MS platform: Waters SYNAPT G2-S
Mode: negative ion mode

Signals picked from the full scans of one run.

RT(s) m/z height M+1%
410 397.218 6.6e2 -
410 323.151 6.5e2 -
410 318.137 6.1e2 -
410 351.052 5.3e2 -
410 354.134 4.5e2 -
410 360.183 4.1e2 -
410 495.256 3.3e2 -
411 439.194 4.8e3 18
411 417.209 1.9e3 27
411 347.163 1.9e3 -
411 399.200 1.8e3 -
411 213.148 1.2e3 -
411 287.999 7.6e2 -
411 441.208 6.5e2 -
411 281.045 5.9e2 -
411 361.128 5.9e2 -
411 383.205 5.7e2 -
411 666.314 3.5e2 -
411 310.165 3.4e2 -
412 242.139 4.3e3 -
412 283.060 3.9e3 -
412 349.164 2.9e3 -
412 397.058 1.5e3 -
412 361.000 1.3e3 -
412 551.244 1.3e3 -
412 395.136 9.0e2 -
412 955.445 6.3e2 67
412 169.123 5.4e2 -
412 348.181 5.3e2 -
412 359.185 5.2e2 -
412 361.141 4.9e2 -
412 323.155 4.7e2 -
412 588.207 4.7e2 -
412 500.221 4.1e2 -
412 602.186 3.7e2 -
412 515.076 3.3e2 -
413 427.067 2.6e3 28
413 201.113 1.4e3 -
413 541.261 1.4e3 -
413 429.245 1.0e3 -
413 427.231 8.7e2 -
413 449.217 8.0e2 -
413 547.234 7.4e2 -
413 251.094 6.2e2 -
413 324.052 5.6e2 -
413 264.123 5.1e2 -
413 294.132 3.7e2 -
414 327.216 3.3e3 -
414 268.154 2.4e3 -
414 228.160 2.2e3 -
414 381.189 1.8e3 20
414 331.175 1.6e3 -
414 254.996 8.9e2 -
414 393.151 7.0e2 -
414 425.214 6.4e2 -
414 419.218 5.5e2 -
414 283.154 5.4e2 -
414 301.157 5.1e2 -
414 239.164 4.5e2 -
414 195.069 4.4e2 -
414 430.201 3.6e2 -
414 414.220 3.2e2 -
415 513.067 2.8e3 -
415 349.037 1.1e3 -
415 463.197 1.0e3 -
415 443.191 9.3e2 -
415 377.160 8.5e2 -
415 418.224 5.7e2 -
415 395.203 4.0e2 -
415 391.011 3.9e2 -
417 266.139 3.1e3 17
417 431.225 2.8e3 23
417 417.209 2.2e3 -
417 271.154 1.9e3 -
417 345.154 1.6e3 -
417 262.144 1.5e3 -
417 229.144 1.5e3 -
417 380.177 9.9e2 -
417 582.266 9.6e2 -
417 393.026 7.3e2 -
417 269.081 6.9e2 -
417 253.050 6.8e2 -
417 281.174 6.3e2 -
417 367.011 5.1e2 -
417 634.227 4.8e2 -
417 359.165 4.8e2 -
417 215.037 3.9e2 -
417 299.185 3.9e2 -
418 319.174 4.3e3 -
418 328.121 3.3e3 19
418 369.154 1.5e3 -
418 252.042 1.4e3 -
418 193.035 1.4e3 -
418 370.167 9.7e2 26
418 293.104 4.1e2 -
419 364.995 4.2e3 18
419 215.128 2.8e3 -
419 351.216 1.3e3 18
419 349.200 9.2e2 -
419 367.174 8.8e2 -
419 350.167 6.3e2 -
419 327.050 5.7e2 -
419 314.050 5.4e2 -
419 223.039 3.7e2 -
419 195.045 3.7e2 -
419 312.127 3.2e2 -
420 407.005 5.1e3 21
420 207.069 2.0e3 -
420 408.182 1.6e3 -
420 193.090 1.1e3 -
420 407.168 1.0e3 -
420 465.209 6.9e2 -
420 297.075 5.7e2 -
420 400.993 3.7e2 -
420 378.035 3.5e2 -
421 285.039 3.2e3 19
421 284.031 2.0e3 -
421 345.180 1.8e3 -
421 525.030 1.7e3 -
421 405.262 1.5e3 -
421 443.226 1.4e3 -
421 331.248 9.0e2 -
421 279.160 8.0e2 -
421 211.134 6.6e2 -
421 283.024 5.2e2 -
421 362.980 4.8e2 -
421 310.136 4.5e2 -
421 341.196 4.0e2 -
422 301.164 1.4e3 -
422 395.169 1.3e3 -
422 285.169 1.1e3 -
422 653.257 1.1e3 32
422 353.195 9.7e2 -
422 429.152 5.1e2 -
422 413.181 4.1e2 -
422 547.012 3.6e2 -
422 260.129 3.5e2 -
422 191.019 3.4e2 -
422 461.215 3.3e2 -
423 496.270 4.4e3 44
423 178.123 1.4e3 -
423 377.032 1.3e3 -
423 411.975 1.0e3 -
423 302.142 6.8e2 -
423 427.232 4.7e2 -
423 354.125 3.3e2 -
423 322.114 3.2e2 -
424 238.144 2.2e3 -
424 309.133 2.2e3 -
424 208.074 2.0e3 -
424 384.158 7.8e2 -
424 183.139 6.6e2 -
424 535.051 3.7e2 -
424 251.148 3.1e2 -
425 957.497 3.5e3 -
425 380.972 2.8e3 20
425 308.125 2.2e3 -
425 307.166 7.2e2 -
425 381.018 5.2e2 -
425 130.966 5.0e2 -
425 341.154 3.0e2 -
425 166.000 3.0e2 -
426 549.230 3.9e3 36
426 441.210 1.8e3 -
426 353.122 1.8e3 -
426 364.182 1.5e3 16
426 262.108 8.0e2 -
426 383.023 5.2e2 -
426 526.033 5.1e2 -
426 294.110 4.8e2 -
426 376.995 4.6e2 -
426 291.123 3.3e2 -
427 253.144 2.0e3 -
427 470.181 1.4e3 25
427 343.175 9.3e2 -
427 263.091 8.6e2 -
427 309.206 7.9e2 -
427 533.229 6.9e2 -
427 301.017 5.0e2 -
427 481.172 4.6e2 -
427 413.037 3.9e2 -
429 195.139 3.6e3 -
429 295.154 3.6e3 -
429 250.144 3.0e3 -
429 270.170 3.0e3 -
429 290.142 1.8e3 -
429 268.155 1.1e3 -
429 355.175 7.0e2 -
429 407.168 6.2e2 -
429 619.307 5.9e2 -
429 400.083 4.2e2 -
429 343.047 4.2e2 -
429 531.062 4.0e2 -
429 367.211 3.5e2 -
430 264.123 3.0e3 -
430 329.232 2.9e3 18
430 344.152 2.3e3 -
430 411.201 1.8e3 -
430 309.100 1.4e3 -
430 393.152 1.2e3 18
